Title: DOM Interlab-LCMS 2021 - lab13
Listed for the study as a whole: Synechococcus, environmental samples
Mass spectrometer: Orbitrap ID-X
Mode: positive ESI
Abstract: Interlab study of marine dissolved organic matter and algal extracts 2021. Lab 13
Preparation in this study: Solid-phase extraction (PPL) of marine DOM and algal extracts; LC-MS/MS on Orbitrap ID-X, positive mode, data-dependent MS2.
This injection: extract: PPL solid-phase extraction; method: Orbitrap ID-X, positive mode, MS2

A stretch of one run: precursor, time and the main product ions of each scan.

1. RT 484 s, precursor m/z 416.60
BEGIN PEAKS
381.53 ... 100;
416.69 ... 82;
367.50 ... 82;
349.47 ... 70;
321.45 ... 65;
399.56 ... 51;
307.42 ... 50;
289.39 ... 43;
339.48 ... 38;
381.57 ... 33;
317.42 ... 33;
261.37 ... 33;
303.42 ... 32;
279.40 ... 31
END PEAKS

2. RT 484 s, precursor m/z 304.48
BEGIN PEAKS
237.35 ... 100;
177.27 ... 31;
195.29 ... 26;
163.24 ... 22;
223.32 ... 15;
205.29 ... 14;
181.27 ... 13;
121.18 ... 12;
269.41 ... 11;
149.24 ... 8;
209.32 ... 6;
255.38 ... 6;
238.35 ... 6;
193.28 ... 5
END PEAKS

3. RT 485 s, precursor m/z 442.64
BEGIN PEAKS
395.53 ... 100;
409.56 ... 96;
409.59 ... 80;
349.47 ... 71;
377.50 ... 67;
377.53 ... 66;
427.58 ... 56;
395.56 ... 48;
427.62 ... 47;
367.50 ... 47;
381.53 ... 45;
391.56 ... 42;
317.42 ... 42;
335.44 ... 42
END PEAKS

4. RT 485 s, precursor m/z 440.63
BEGIN PEAKS
408.63 ... 100;
423.58 ... 39;
405.56 ... 33;
391.53 ... 28;
405.59 ... 28;
440.69 ... 23;
345.48 ... 20;
373.50 ... 20;
363.50 ... 19;
409.64 ... 19;
423.62 ... 18;
377.53 ... 18;
440.63 ... 17;
331.45 ... 15
END PEAKS

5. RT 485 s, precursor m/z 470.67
BEGIN PEAKS
435.60 ... 100;
453.63 ... 88;
421.57 ... 84;
435.63 ... 71;
403.54 ... 60;
375.52 ... 59;
393.54 ... 51;
417.60 ... 40;
453.66 ... 40;
403.57 ... 39;
343.46 ... 38;
361.49 ... 36;
357.49 ... 36;
421.60 ... 32
END PEAKS

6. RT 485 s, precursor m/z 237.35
BEGIN PEAKS
177.27 ... 100;
163.24 ... 85;
121.18 ... 29;
237.35 ... 26;
133.20 ... 21;
193.28 ... 20;
149.24 ... 18;
135.21 ... 18;
205.29 ... 17;
131.22 ... 15;
159.24 ... 14;
161.22 ... 12;
105.17 ... 11;
195.29 ... 11
END PEAKS

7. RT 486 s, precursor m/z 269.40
BEGIN PEAKS
237.35 ... 100;
177.27 ... 87;
163.24 ... 70;
121.18 ... 54;
195.29 ... 43;
191.30 ... 26;
205.29 ... 23;
219.32 ... 23;
269.40 ... 22;
209.32 ... 21;
153.24 ... 19;
135.21 ... 19;
149.24 ... 19;
193.28 ... 17
END PEAKS

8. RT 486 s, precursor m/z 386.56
BEGIN PEAKS
351.49 ... 100;
337.46 ... 94;
369.52 ... 82;
291.41 ... 76;
319.43 ... 70;
309.44 ... 58;
231.33 ... 51;
277.38 ... 51;
259.35 ... 51;
351.53 ... 46;
323.47 ... 44;
263.39 ... 43;
273.38 ... 39;
245.36 ... 37
END PEAKS

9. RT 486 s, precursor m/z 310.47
BEGIN PEAKS
310.55 ... 100;
293.43 ... 52;
233.35 ... 45;
310.47 ... 43;
250.33 ... 40;
73.14 ... 40;
278.41 ... 35;
261.37 ... 34;
191.30 ... 32;
279.40 ... 32;
275.40 ... 30;
247.38 ... 30;
211.34 ... 30;
137.23 ... 29
END PEAKS

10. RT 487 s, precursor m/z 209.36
BEGIN PEAKS
179.28 ... 100;
151.26 ... 63;
137.23 ... 52;
133.23 ... 39;
151.23 ... 35;
115.15 ... 34;
119.20 ... 32;
123.20 ... 30;
105.17 ... 30;
81.15 ... 24;
95.18 ... 24;
95.14 ... 22;
193.31 ... 21;
161.26 ... 21
END PEAKS

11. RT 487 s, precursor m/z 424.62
BEGIN PEAKS
407.57 ... 100;
389.55 ... 76;
424.73 ... 67;
424.66 ... 60;
375.52 ... 55;
424.62 ... 48;
347.49 ... 46;
329.46 ... 45;
357.49 ... 42;
361.52 ... 41;
424.58 ... 34;
315.44 ... 31;
301.44 ... 30;
389.58 ... 28
END PEAKS

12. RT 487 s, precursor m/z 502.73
BEGIN PEAKS
467.66 ... 100;
435.60 ... 92;
467.62 ... 63;
453.62 ... 60;
435.56 ... 60;
468.66 ... 60;
357.49 ... 53;
453.59 ... 52;
407.57 ... 51;
449.63 ... 50;
407.54 ... 49;
421.57 ... 48;
375.52 ... 47;
417.57 ... 47
END PEAKS

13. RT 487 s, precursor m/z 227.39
BEGIN PEAKS
109.21 ... 100;
149.28 ... 29;
133.23 ... 23;
121.22 ... 22;
93.16 ... 18;
107.19 ... 18;
191.33 ... 17;
71.12 ... 15;
127.24 ... 14;
195.29 ... 12;
173.30 ... 11;
209.36 ... 11;
57.09 ... 9;
135.21 ... 9
END PEAKS

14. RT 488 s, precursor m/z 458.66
BEGIN PEAKS
409.56 ... 100;
423.58 ... 98;
391.53 ... 74;
363.50 ... 64;
441.61 ... 63;
423.62 ... 52;
331.45 ... 40;
395.56 ... 36;
381.53 ... 36;
345.48 ... 33;
303.42 ... 33;
349.47 ... 32;
377.50 ... 32;
405.59 ... 31
END PEAKS

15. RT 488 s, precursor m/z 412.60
BEGIN PEAKS
377.53 ... 100;
395.56 ... 91;
363.50 ... 79;
317.45 ... 57;
412.71 ... 56;
345.48 ... 50;
349.51 ... 48;
335.48 ... 42;
331.48 ... 38;
412.61 ... 32;
271.40 ... 30;
395.53 ... 30;
299.42 ... 29;
275.40 ... 29
END PEAKS

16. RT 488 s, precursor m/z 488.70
BEGIN PEAKS
488.78 ... 100;
421.57 ... 71;
453.62 ... 70;
439.59 ... 52;
393.54 ... 45;
361.49 ... 43;
453.66 ... 41;
375.52 ... 41;
421.60 ... 36;
379.51 ... 33;
435.63 ... 30;
407.54 ... 29;
403.58 ... 28;
110.21 ... 28
END PEAKS

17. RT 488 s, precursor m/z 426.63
BEGIN PEAKS
391.56 ... 100;
409.59 ... 81;
409.56 ... 65;
377.53 ... 64;
359.51 ... 54;
377.50 ... 49;
331.48 ... 48;
391.53 ... 42;
313.45 ... 42;
426.63 ... 38;
349.47 ... 36;
345.51 ... 36;
363.54 ... 35;
373.53 ... 35
END PEAKS

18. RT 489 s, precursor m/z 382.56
BEGIN PEAKS
365.52 ... 100;
347.49 ... 62;
333.46 ... 62;
305.44 ... 49;
287.41 ... 47;
382.56 ... 46;
319.47 ... 38;
273.38 ... 36;
259.39 ... 35;
347.53 ... 31;
315.44 ... 31;
245.36 ... 30;
291.41 ... 29;
301.44 ... 27
END PEAKS

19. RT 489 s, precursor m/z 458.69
BEGIN PEAKS
423.58 ... 100;
409.56 ... 81;
391.53 ... 72;
363.50 ... 55;
331.45 ... 52;
423.62 ... 49;
441.61 ... 48;
458.74 ... 42;
349.47 ... 39;
303.42 ... 38;
345.48 ... 36;
377.53 ... 36;
391.56 ... 35;
405.59 ... 32
END PEAKS

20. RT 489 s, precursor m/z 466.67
BEGIN PEAKS
449.63 ... 100;
431.60 ... 68;
466.67 ... 60;
431.63 ... 56;
417.57 ... 51;
449.66 ... 48;
371.52 ... 37;
389.54 ... 36;
399.54 ... 34;
403.57 ... 32;
385.55 ... 31;
435.60 ... 31;
466.70 ... 30;
343.49 ... 28
END PEAKS

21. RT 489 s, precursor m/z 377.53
BEGIN PEAKS
377.53 ... 100;
361.52 ... 63;
377.57 ... 52;
359.51 ... 50;
299.42 ... 45;
377.49 ... 42;
257.37 ... 42;
317.45 ... 37;
299.46 ... 36;
346.47 ... 36;
359.54 ... 35;
173.54 ... 34;
145.24 ... 31;
271.40 ... 31
END PEAKS

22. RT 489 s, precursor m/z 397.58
BEGIN PEAKS
381.53 ... 100;
363.50 ... 83;
303.42 ... 68;
349.47 ... 55;
363.54 ... 55;
331.45 ... 47;
335.48 ... 47;
397.54 ... 43;
321.45 ... 39;
275.40 ... 38;
257.37 ... 35;
381.57 ... 35;
231.33 ... 33;
287.41 ... 31
END PEAKS

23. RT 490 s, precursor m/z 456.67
BEGIN PEAKS
421.60 ... 100;
439.63 ... 61;
389.54 ... 56;
407.54 ... 55;
407.57 ... 55;
421.57 ... 55;
439.59 ... 51;
361.52 ... 46;
403.57 ... 45;
361.49 ... 41;
329.46 ... 38;
389.51 ... 37;
343.49 ... 36;
347.49 ... 35
END PEAKS

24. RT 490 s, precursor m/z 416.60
BEGIN PEAKS
351.49 ... 100;
369.48 ... 78;
383.55 ... 73;
369.52 ... 65;
291.41 ... 64;
323.47 ... 64;
201.31 ... 62;
319.43 ... 51;
383.51 ... 50;
273.38 ... 48;
351.46 ... 46;
323.43 ... 43;
341.46 ... 43;
259.35 ... 42
END PEAKS

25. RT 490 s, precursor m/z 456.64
BEGIN PEAKS
421.60 ... 100;
407.54 ... 76;
439.63 ... 71;
439.60 ... 66;
421.57 ... 62;
389.55 ... 62;
407.57 ... 58;
361.49 ... 50;
361.52 ... 42;
389.51 ... 42;
343.49 ... 39;
393.54 ... 37;
403.57 ... 37;
329.46 ... 35
END PEAKS

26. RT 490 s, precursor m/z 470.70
BEGIN PEAKS
435.60 ... 100;
435.63 ... 97;
421.57 ... 92;
453.63 ... 70;
403.54 ... 66;
375.52 ... 65;
453.66 ... 61;
403.57 ... 53;
421.60 ... 49;
407.57 ... 49;
417.60 ... 47;
436.60 ... 45;
343.46 ... 45;
357.49 ... 40
END PEAKS

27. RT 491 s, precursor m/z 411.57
BEGIN PEAKS
377.53 ... 100;
395.56 ... 92;
345.48 ... 55;
363.50 ... 53;
317.45 ... 48;
349.51 ... 47;
331.48 ... 39;
335.48 ... 36;
273.38 ... 35;
359.50 ... 34;
411.57 ... 33;
257.37 ... 32;
333.46 ... 32;
319.43 ... 31
END PEAKS

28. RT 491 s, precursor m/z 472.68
BEGIN PEAKS
405.56 ... 100;
437.61 ... 70;
423.58 ... 52;
455.64 ... 35;
377.53 ... 33;
359.50 ... 32;
419.59 ... 28;
345.48 ... 25;
363.50 ... 25;
437.65 ... 23;
173.54 ... 22;
423.55 ... 22;
387.53 ... 21;
437.58 ... 21
END PEAKS

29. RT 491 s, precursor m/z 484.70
BEGIN PEAKS
449.63 ... 100;
467.65 ... 78;
435.60 ... 74;
417.57 ... 73;
389.55 ... 59;
449.66 ... 58;
431.60 ... 41;
371.52 ... 40;
357.49 ... 40;
375.52 ... 39;
450.63 ... 38;
403.57 ... 38;
417.60 ... 33;
431.63 ... 33
END PEAKS

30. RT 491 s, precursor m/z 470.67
BEGIN PEAKS
435.60 ... 100;
435.63 ... 79;
421.57 ... 73;
453.62 ... 68;
403.54 ... 64;
375.52 ... 54;
453.66 ... 45;
403.57 ... 44;
393.54 ... 43;
421.60 ... 43;
407.57 ... 36;
417.60 ... 34;
343.46 ... 31;
389.55 ... 31
END PEAKS

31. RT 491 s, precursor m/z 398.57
BEGIN PEAKS
381.53 ... 100;
363.50 ... 78;
349.47 ... 78;
303.42 ... 64;
321.45 ... 63;
363.54 ... 59;
335.48 ... 49;
331.45 ... 45;
275.40 ... 42;
381.57 ... 40;
261.37 ... 40;
289.39 ... 38;
398.58 ... 36;
243.34 ... 35
END PEAKS

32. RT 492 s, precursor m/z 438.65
BEGIN PEAKS
421.60 ... 100;
403.57 ... 97;
389.55 ... 55;
438.65 ... 53;
371.52 ... 49;
421.57 ... 46;
343.49 ... 44;
375.55 ... 38;
438.61 ... 37;
357.52 ... 33;
361.49 ... 32;
329.46 ... 31;
403.54 ... 31;
331.52 ... 30
END PEAKS

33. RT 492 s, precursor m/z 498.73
BEGIN PEAKS
451.61 ... 100;
465.64 ... 97;
465.67 ... 96;
433.58 ... 79;
433.62 ... 77;
483.66 ... 63;
447.64 ... 60;
405.56 ... 57;
387.56 ... 51;
483.70 ... 49;
451.64 ... 48;
387.53 ... 46;
373.50 ... 46;
415.59 ... 45
END PEAKS

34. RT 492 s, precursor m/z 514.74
BEGIN PEAKS
479.67 ... 100;
447.61 ... 73;
465.64 ... 66;
479.70 ... 52;
419.59 ... 51;
479.63 ... 45;
401.56 ... 45;
433.58 ... 45;
465.60 ... 44;
387.53 ... 43;
405.56 ... 41;
497.70 ... 40;
461.64 ... 39;
480.67 ... 39
END PEAKS

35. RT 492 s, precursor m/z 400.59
BEGIN PEAKS
353.47 ... 100;
325.45 ... 98;
367.50 ... 90;
307.42 ... 78;
335.44 ... 78;
367.54 ... 74;
335.48 ... 74;
163.24 ... 74;
293.39 ... 65;
353.51 ... 62;
385.53 ... 62;
289.43 ... 61;
275.36 ... 57;
247.34 ... 57
END PEAKS

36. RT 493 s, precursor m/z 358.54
BEGIN PEAKS
358.63 ... 100;
291.41 ... 92;
263.39 ... 85;
323.47 ... 77;
309.44 ... 68;
341.50 ... 60;
203.31 ... 48;
281.42 ... 40;
249.36 ... 40;
295.45 ... 40;
245.36 ... 36;
231.33 ... 35;
217.34 ... 35;
358.59 ... 35
END PEAKS

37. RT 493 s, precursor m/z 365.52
BEGIN PEAKS
365.52 ... 100;
349.51 ... 95;
173.54 ... 66;
331.48 ... 64;
334.46 ... 58;
333.46 ... 54;
287.41 ... 52;
215.34 ... 51;
227.33 ... 49;
245.36 ... 49;
365.65 ... 48;
303.46 ... 46;
305.44 ... 45;
315.44 ... 41
END PEAKS

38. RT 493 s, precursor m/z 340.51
BEGIN PEAKS
263.39 ... 100;
203.31 ... 99;
309.44 ... 89;
325.49 ... 81;
249.36 ... 73;
189.28 ... 72;
281.42 ... 71;
231.33 ... 69;
307.46 ... 65;
291.41 ... 63;
221.34 ... 58;
213.30 ... 57;
185.28 ... 55;
235.37 ... 51
END PEAKS

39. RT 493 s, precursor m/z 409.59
BEGIN PEAKS
409.55 ... 100;
393.54 ... 74;
375.55 ... 64;
375.52 ... 55;
393.58 ... 45;
409.59 ... 42;
391.56 ... 41;
313.45 ... 38;
315.44 ... 37;
347.49 ... 37;
361.49 ... 35;
331.48 ... 35;
271.40 ... 34;
317.45 ... 32
END PEAKS

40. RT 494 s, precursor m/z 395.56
BEGIN PEAKS
381.53 ... 100;
363.50 ... 86;
349.47 ... 81;
303.42 ... 67;
321.45 ... 53;
363.54 ... 53;
335.48 ... 52;
319.47 ... 42;
331.45 ... 41;
231.33 ... 40;
381.57 ... 37;
243.34 ... 33;
203.31 ... 32;
259.39 ... 32
END PEAKS

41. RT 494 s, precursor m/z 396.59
BEGIN PEAKS
379.55 ... 100;
361.52 ... 89;
379.51 ... 67;
301.44 ... 63;
347.49 ... 63;
319.47 ... 56;
396.56 ... 52;
333.50 ... 49;
347.46 ... 44;
329.46 ... 41;
361.49 ... 38;
273.38 ... 36;
319.43 ... 36;
396.59 ... 36
END PEAKS

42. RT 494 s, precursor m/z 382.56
BEGIN PEAKS
382.62 ... 100;
215.34 ... 84;
365.52 ... 45;
347.49 ... 39;
287.41 ... 26;
333.46 ... 26;
305.44 ... 25;
319.47 ... 23;
245.36 ... 22;
347.53 ... 20;
273.38 ... 19;
315.44 ... 17;
351.49 ... 17;
291.41 ... 16
END PEAKS

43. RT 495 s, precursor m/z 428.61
BEGIN PEAKS
393.54 ... 100;
411.57 ... 91;
379.51 ... 83;
361.49 ... 68;
165.25 ... 67;
428.69 ... 67;
333.46 ... 65;
393.58 ... 58;
351.49 ... 58;
365.52 ... 50;
319.43 ... 44;
361.52 ... 39;
291.41 ... 32;
301.41 ... 32
END PEAKS

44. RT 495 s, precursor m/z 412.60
BEGIN PEAKS
379.55 ... 100;
347.49 ... 65;
365.52 ... 63;
397.54 ... 63;
365.48 ... 61;
397.58 ... 59;
379.51 ... 58;
319.47 ... 57;
337.46 ... 53;
301.44 ... 52;
319.43 ... 47;
361.52 ... 46;
183.28 ... 42;
305.44 ... 40
END PEAKS

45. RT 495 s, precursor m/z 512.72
BEGIN PEAKS
477.68 ... 100;
477.65 ... 86;
463.62 ... 80;
463.66 ... 65;
445.59 ... 61;
445.63 ... 61;
495.68 ... 60;
417.57 ... 56;
459.66 ... 54;
495.71 ... 47;
385.51 ... 42;
512.72 ... 41;
399.58 ... 39;
449.63 ... 39
END PEAKS

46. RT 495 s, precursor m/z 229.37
BEGIN PEAKS
229.37 ... 100;
147.26 ... 89;
165.29 ... 46;
81.15 ... 36;
175.29 ... 27;
119.20 ... 23;
123.24 ... 23;
157.26 ... 22;
105.17 ... 21;
91.14 ... 16;
121.22 ... 15;
67.12 ... 13;
193.31 ... 12;
133.23 ... 11
END PEAKS

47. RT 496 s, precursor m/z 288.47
BEGIN PEAKS
193.31 ... 100;
239.36 ... 46;
175.29 ... 46;
257.39 ... 27;
133.23 ... 24;
221.34 ... 24;
203.31 ... 22;
271.42 ... 19;
157.26 ... 16;
147.26 ... 8;
121.22 ... 8;
91.14 ... 8;
123.17 ... 7;
125.18 ... 7
END PEAKS

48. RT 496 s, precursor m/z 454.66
BEGIN PEAKS
419.59 ... 100;
405.56 ... 96;
437.61 ... 96;
387.53 ... 59;
359.50 ... 54;
454.66 ... 51;
419.62 ... 47;
377.53 ... 45;
391.56 ... 42;
437.65 ... 39;
401.56 ... 34;
345.48 ... 33;
313.45 ... 33;
299.42 ... 32
END PEAKS

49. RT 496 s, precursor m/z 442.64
BEGIN PEAKS
407.57 ... 100;
425.60 ... 89;
393.54 ... 86;
375.52 ... 65;
347.49 ... 59;
117.21 ... 49;
365.52 ... 42;
379.55 ... 40;
315.44 ... 38;
425.73 ... 37;
329.46 ... 36;
333.46 ... 36;
407.61 ... 35;
442.64 ... 34
END PEAKS

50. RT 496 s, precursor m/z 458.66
BEGIN PEAKS
423.58 ... 100;
409.55 ... 82;
391.53 ... 70;
441.61 ... 62;
363.50 ... 58;
423.62 ... 47;
331.45 ... 44;
349.47 ... 40;
381.53 ... 36;
391.56 ... 36;
303.42 ... 35;
395.56 ... 32;
405.59 ... 30;
345.48 ... 30
END PEAKS

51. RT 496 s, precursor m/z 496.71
BEGIN PEAKS
461.64 ... 100;
479.67 ... 98;
447.61 ... 82;
461.67 ... 73;
479.70 ... 61;
401.56 ... 59;
429.58 ... 46;
415.59 ... 41;
429.62 ... 40;
462.64 ... 38;
419.59 ... 38;
496.71 ... 37;
443.65 ... 36;
447.64 ... 33
END PEAKS

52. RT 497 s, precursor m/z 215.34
BEGIN PEAKS
119.20 ... 100;
137.23 ... 79;
165.25 ... 38;
201.31 ... 30;
91.14 ... 25;
147.23 ... 21;
95.18 ... 20;
109.21 ... 14;
93.16 ... 13;
67.12 ... 8;
197.31 ... 7;
101.12 ... 6;
123.20 ... 4;
183.28 ... 4
END PEAKS

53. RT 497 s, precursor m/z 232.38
BEGIN PEAKS
119.20 ... 100;
137.23 ... 89;
201.31 ... 73;
165.25 ... 69;
197.31 ... 30;
215.34 ... 26;
147.23 ... 21;
183.28 ... 19;
95.18 ... 17;
232.44 ... 14;
109.21 ... 14;
91.14 ... 13;
93.16 ... 8;
101.12 ... 7
END PEAKS

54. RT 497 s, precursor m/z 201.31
BEGIN PEAKS
119.20 ... 100;
137.23 ... 85;
95.18 ... 41;
201.31 ... 41;
91.14 ... 34;
93.16 ... 25;
109.21 ... 24;
67.12 ... 18;
147.23 ... 14;
101.12 ... 12;
165.25 ... 11;
183.28 ... 9;
55.07 ... 8;
123.20 ... 6
END PEAKS

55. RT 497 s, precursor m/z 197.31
BEGIN PEAKS
119.20 ... 100;
137.23 ... 63;
91.14 ... 32;
165.25 ... 29;
147.23 ... 23;
93.16 ... 11;
123.20 ... 10;
109.21 ... 9;
67.12 ... 8;
95.18 ... 8;
197.31 ... 7;
105.17 ... 5;
99.14 ... 4;
95.14 ... 3
END PEAKS

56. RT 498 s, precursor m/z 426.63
BEGIN PEAKS
391.56 ... 100;
409.59 ... 83;
377.53 ... 67;
331.48 ... 55;
359.51 ... 53;
409.56 ... 51;
377.50 ... 43;
363.54 ... 38;
317.45 ... 36;
391.53 ... 35;
349.51 ... 35;
345.51 ... 34;
313.45 ... 34;
349.47 ... 33
END PEAKS

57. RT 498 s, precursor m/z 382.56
BEGIN PEAKS
349.51 ... 100;
367.54 ... 70;
367.50 ... 63;
289.43 ... 59;
335.44 ... 54;
335.48 ... 54;
349.47 ... 53;
305.44 ... 49;
321.49 ... 46;
245.36 ... 44;
351.49 ... 42;
307.42 ... 41;
273.38 ... 40;
203.31 ... 39
END PEAKS

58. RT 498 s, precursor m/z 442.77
BEGIN PEAKS
117.21 ... 100;
425.73 ... 71;
175.31 ... 54;
407.57 ... 34;
393.54 ... 31;
425.60 ... 27;
347.49 ... 22;
233.41 ... 21;
375.52 ... 20;
365.52 ... 18;
426.74 ... 17;
333.46 ... 16;
315.44 ... 15;
408.58 ... 15
END PEAKS

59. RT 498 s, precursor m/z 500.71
BEGIN PEAKS
465.67 ... 100;
465.64 ... 85;
451.61 ... 84;
433.58 ... 65;
451.64 ... 54;
433.62 ... 53;
447.64 ... 52;
405.56 ... 52;
373.50 ... 44;
423.58 ... 42;
483.67 ... 41;
391.53 ... 41;
419.59 ... 37;
415.59 ... 37
END PEAKS

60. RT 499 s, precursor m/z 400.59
BEGIN PEAKS
353.47 ... 100;
307.42 ... 78;
367.54 ... 76;
325.45 ... 73;
367.50 ... 71;
385.53 ... 62;
335.48 ... 58;
307.46 ... 53;
339.48 ... 52;
335.44 ... 51;
247.34 ... 50;
353.51 ... 48;
293.39 ... 45;
275.36 ... 45
END PEAKS

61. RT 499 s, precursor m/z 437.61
BEGIN PEAKS
437.61 ... 100;
403.57 ... 67;
421.60 ... 66;
421.57 ... 44;
375.55 ... 37;
405.56 ... 35;
343.49 ... 33;
389.55 ... 32;
419.59 ... 32;
437.58 ... 32;
359.50 ... 32;
371.52 ... 28;
345.48 ... 27;
420.59 ... 26
END PEAKS

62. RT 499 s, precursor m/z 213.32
BEGIN PEAKS
181.27 ... 100;
153.24 ... 88;
135.21 ... 64;
93.16 ... 26;
139.21 ... 21;
107.19 ... 11;
111.19 ... 10;
111.15 ... 10;
163.24 ... 9;
109.21 ... 9;
199.29 ... 9;
117.19 ... 9;
67.12 ... 9;
55.07 ... 7
END PEAKS

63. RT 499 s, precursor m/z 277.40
BEGIN PEAKS
157.21 ... 100;
133.18 ... 22;
129.15 ... 10;
277.42 ... 6;
105.12 ... 6;
115.15 ... 5;
139.14 ... 5;
231.37 ... 4;
217.34 ... 4;
217.30 ... 3;
259.39 ... 3;
203.29 ... 3;
157.17 ... 3;
203.31 ... 2
END PEAKS

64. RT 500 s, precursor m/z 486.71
BEGIN PEAKS
244.40 ... 100;
451.64 ... 59;
486.79 ... 48;
419.59 ... 46;
437.61 ... 41;
437.58 ... 34;
451.61 ... 32;
391.56 ... 28;
401.56 ... 28;
469.67 ... 26;
373.53 ... 25;
419.55 ... 24;
391.53 ... 23;
452.65 ... 23
END PEAKS

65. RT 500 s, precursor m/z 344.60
BEGIN PEAKS
344.60 ... 100;
229.41 ... 11;
214.37 ... 5;
230.42 ... 1;
173.54 ... 1
END PEAKS

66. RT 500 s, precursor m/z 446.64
BEGIN PEAKS
397.54 ... 100;
379.51 ... 95;
411.57 ... 92;
351.49 ... 66;
319.43 ... 59;
365.49 ... 57;
337.46 ... 54;
173.54 ... 43;
446.63 ... 43;
291.41 ... 40;
259.35 ... 40;
446.66 ... 38;
411.61 ... 38;
429.60 ... 37
END PEAKS

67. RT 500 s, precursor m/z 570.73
BEGIN PEAKS
113.14 ... 100;
103.14 ... 88;
243.29 ... 39;
163.22 ... 20;
293.38 ... 13;
261.32 ... 12;
131.16 ... 11;
535.75 ... 10;
85.11 ... 10;
391.48 ... 10;
114.14 ... 7;
244.30 ... 6;
503.69 ... 6;
423.53 ... 6
END PEAKS

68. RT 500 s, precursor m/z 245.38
BEGIN PEAKS
181.27 ... 100;
135.21 ... 51;
153.24 ... 50;
93.16 ... 22;
139.21 ... 18;
199.29 ... 18;
213.32 ... 8;
163.24 ... 6;
67.12 ... 6;
107.19 ... 6;
109.21 ... 5;
117.19 ... 5;
111.19 ... 5;
119.20 ... 5
END PEAKS

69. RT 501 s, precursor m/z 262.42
BEGIN PEAKS
181.27 ... 100;
213.32 ... 35;
135.21 ... 31;
153.24 ... 28;
199.29 ... 17;
93.16 ... 10;
139.21 ... 10;
163.24 ... 5;
107.19 ... 4;
117.19 ... 4;
111.19 ... 3;
167.27 ... 3;
109.21 ... 3;
173.54 ... 3
END PEAKS

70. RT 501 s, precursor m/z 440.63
BEGIN PEAKS
423.58 ... 100;
405.59 ... 79;
405.56 ... 77;
391.53 ... 71;
316.43 ... 61;
363.50 ... 59;
345.48 ... 52;
423.62 ... 51;
440.72 ... 50;
373.50 ... 45;
377.53 ... 39;
391.56 ... 36;
440.63 ... 36;
331.45 ... 34
END PEAKS

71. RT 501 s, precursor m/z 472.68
BEGIN PEAKS
423.58 ... 100;
437.61 ... 95;
405.56 ... 87;
455.64 ... 66;
377.53 ... 55;
345.48 ... 48;
391.53 ... 47;
359.50 ... 46;
419.59 ... 44;
437.65 ... 44;
363.50 ... 40;
409.59 ... 37;
391.56 ... 37;
423.55 ... 36
END PEAKS

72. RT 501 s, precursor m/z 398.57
BEGIN PEAKS
381.53 ... 100;
349.47 ... 94;
303.42 ... 84;
363.50 ... 77;
363.54 ... 76;
321.45 ... 74;
331.45 ... 57;
131.20 ... 53;
243.34 ... 49;
381.57 ... 49;
335.48 ... 48;
289.39 ... 46;
73.14 ... 45;
349.51 ... 45
END PEAKS

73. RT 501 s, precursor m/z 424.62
BEGIN PEAKS
407.57 ... 100;
389.55 ... 87;
375.52 ... 66;
424.62 ... 53;
347.49 ... 49;
329.47 ... 48;
361.52 ... 37;
424.58 ... 37;
389.58 ... 35;
357.49 ... 33;
287.41 ... 32;
315.44 ... 32;
407.61 ... 31;
393.54 ... 29
END PEAKS

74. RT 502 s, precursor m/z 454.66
BEGIN PEAKS
419.59 ... 100;
437.61 ... 100;
405.56 ... 87;
359.50 ... 64;
377.53 ... 59;
419.62 ... 57;
387.53 ... 56;
454.66 ... 52;
345.48 ... 47;
391.56 ... 47;
341.48 ... 40;
437.65 ... 37;
299.42 ... 33;
327.45 ... 32
END PEAKS

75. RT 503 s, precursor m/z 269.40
BEGIN PEAKS
209.32 ... 100;
237.35 ... 94;
177.27 ... 76;
209.29 ... 68;
191.30 ... 61;
149.24 ... 57;
107.19 ... 47;
135.21 ... 46;
163.24 ... 45;
121.22 ... 39;
195.29 ... 39;
131.22 ... 38;
237.31 ... 37;
145.24 ... 36
END PEAKS

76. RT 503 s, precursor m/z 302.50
BEGIN PEAKS
235.37 ... 100;
95.14 ... 79;
99.14 ... 56;
217.34 ... 51;
267.42 ... 40;
302.51 ... 35;
177.27 ... 35;
189.31 ... 29;
175.29 ... 22;
207.31 ... 19;
207.34 ... 18;
149.24 ... 18;
165.25 ... 17;
171.29 ... 15
END PEAKS

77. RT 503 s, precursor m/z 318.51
BEGIN PEAKS
301.44 ... 100;
265.41 ... 100;
251.38 ... 67;
241.36 ... 66;
259.39 ... 63;
137.20 ... 62;
318.56 ... 58;
255.39 ... 53;
233.35 ... 49;
213.34 ... 46;
191.30 ... 37;
223.35 ... 33;
199.31 ... 33;
259.35 ... 32
END PEAKS

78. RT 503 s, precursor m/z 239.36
BEGIN PEAKS
208.31 ... 100;
180.29 ... 82;
162.26 ... 62;
204.31 ... 54;
122.23 ... 51;
176.29 ... 46;
194.32 ... 44;
124.17 ... 32;
208.34 ... 29;
222.34 ... 27;
123.17 ... 26;
111.15 ... 26;
158.26 ... 24;
121.22 ... 24
END PEAKS

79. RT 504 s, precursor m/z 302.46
BEGIN PEAKS
302.51 ... 100;
235.37 ... 96;
217.34 ... 56;
267.42 ... 44;
95.14 ... 38;
189.31 ... 35;
99.14 ... 32;
177.27 ... 31;
175.29 ... 27;
207.34 ... 25;
253.36 ... 24;
249.40 ... 22;
165.25 ... 20;
149.24 ... 20
END PEAKS

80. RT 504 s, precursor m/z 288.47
BEGIN PEAKS
239.36 ... 100;
121.22 ... 29;
193.31 ... 24;
203.31 ... 24;
221.34 ... 23;
175.29 ... 18;
179.28 ... 10;
101.12 ... 8;
111.15 ... 8;
211.34 ... 8;
137.20 ... 7;
157.26 ... 6;
185.28 ... 5;
123.20 ... 5
END PEAKS

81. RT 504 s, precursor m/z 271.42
BEGIN PEAKS
239.36 ... 100;
203.31 ... 67;
121.22 ... 65;
193.31 ... 65;
175.29 ... 58;
221.34 ... 58;
179.28 ... 44;
111.15 ... 32;
137.20 ... 27;
123.20 ... 24;
133.23 ... 22;
107.16 ... 21;
157.26 ... 21;
109.17 ... 20
END PEAKS

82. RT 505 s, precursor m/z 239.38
BEGIN PEAKS
239.36 ... 100;
179.28 ... 75;
207.31 ... 74;
123.17 ... 53;
239.38 ... 46;
161.26 ... 45;
175.29 ... 42;
121.22 ... 36;
203.31 ... 34;
193.31 ... 33;
111.15 ... 29;
221.34 ... 23;
133.23 ... 23;
95.14 ... 22
END PEAKS

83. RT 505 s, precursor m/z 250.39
BEGIN PEAKS
250.39 ... 100;
190.31 ... 40;
97.16 ... 18;
191.32 ... 13;
69.14 ... 12;
162.25 ... 11;
162.29 ... 10;
134.23 ... 9;
176.28 ... 5;
148.26 ... 4;
94.16 ... 3;
57.09 ... 3;
172.28 ... 3;
232.36 ... 2
END PEAKS

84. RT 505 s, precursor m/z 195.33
BEGIN PEAKS
123.20 ... 100;
135.25 ... 56;
177.30 ... 47;
195.33 ... 43;
93.16 ... 34;
107.19 ... 27;
95.18 ... 21;
57.09 ... 19;
121.22 ... 17;
149.28 ... 16;
135.21 ... 14;
79.13 ... 13;
195.30 ... 13;
137.23 ... 13
END PEAKS

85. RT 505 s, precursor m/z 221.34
BEGIN PEAKS
189.24 ... 100;
221.43 ... 71;
221.34 ... 60;
161.26 ... 37;
203.31 ... 27;
133.23 ... 27;
120.20 ... 24;
119.20 ... 21;
105.17 ... 20;
207.27 ... 20;
221.37 ... 20;
161.22 ... 19;
221.30 ... 19;
175.29 ... 18
END PEAKS

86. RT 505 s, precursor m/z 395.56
BEGIN PEAKS
379.55 ... 100;
361.52 ... 81;
395.56 ... 74;
317.45 ... 59;
347.49 ... 56;
379.51 ... 51;
301.44 ... 49;
257.37 ... 48;
285.39 ... 46;
333.50 ... 44;
319.47 ... 43;
363.50 ... 42;
215.32 ... 38;
345.48 ... 37
END PEAKS

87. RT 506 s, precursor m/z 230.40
BEGIN PEAKS
195.33 ... 100;
123.20 ... 47;
198.35 ... 36;
177.30 ... 34;
135.25 ... 19;
213.36 ... 14;
149.28 ... 13;
72.12 ... 11;
93.16 ... 10;
170.32 ... 8;
57.09 ... 8;
159.27 ... 8;
95.18 ... 7;
107.19 ... 6
END PEAKS

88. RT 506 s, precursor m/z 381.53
BEGIN PEAKS
365.52 ... 100;
381.53 ... 61;
347.49 ... 59;
333.46 ... 43;
215.32 ... 42;
303.46 ... 38;
347.53 ... 37;
261.37 ... 35;
287.41 ... 35;
319.47 ... 34;
243.38 ... 34;
285.43 ... 34;
305.44 ... 33;
289.39 ... 33
END PEAKS

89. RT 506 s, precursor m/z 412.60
BEGIN PEAKS
395.56 ... 100;
377.53 ... 98;
363.50 ... 94;
317.45 ... 75;
345.48 ... 53;
335.48 ... 53;
303.42 ... 46;
377.57 ... 44;
349.51 ... 41;
331.48 ... 36;
363.54 ... 34;
395.60 ... 34;
289.43 ... 34;
299.42 ... 32
END PEAKS

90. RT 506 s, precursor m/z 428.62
BEGIN PEAKS
381.53 ... 100;
395.56 ... 88;
363.50 ... 78;
335.48 ... 65;
413.59 ... 61;
303.42 ... 51;
321.45 ... 49;
317.45 ... 40;
349.47 ... 39;
367.54 ... 37;
275.40 ... 36;
377.53 ... 36;
381.50 ... 35;
345.48 ... 33
END PEAKS

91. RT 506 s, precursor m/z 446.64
BEGIN PEAKS
397.54 ... 100;
379.51 ... 85;
411.57 ... 78;
351.49 ... 72;
319.43 ... 61;
365.48 ... 49;
291.41 ... 48;
379.55 ... 47;
337.46 ... 46;
446.63 ... 42;
333.46 ... 42;
369.52 ... 41;
405.55 ... 38;
361.49 ... 35
END PEAKS
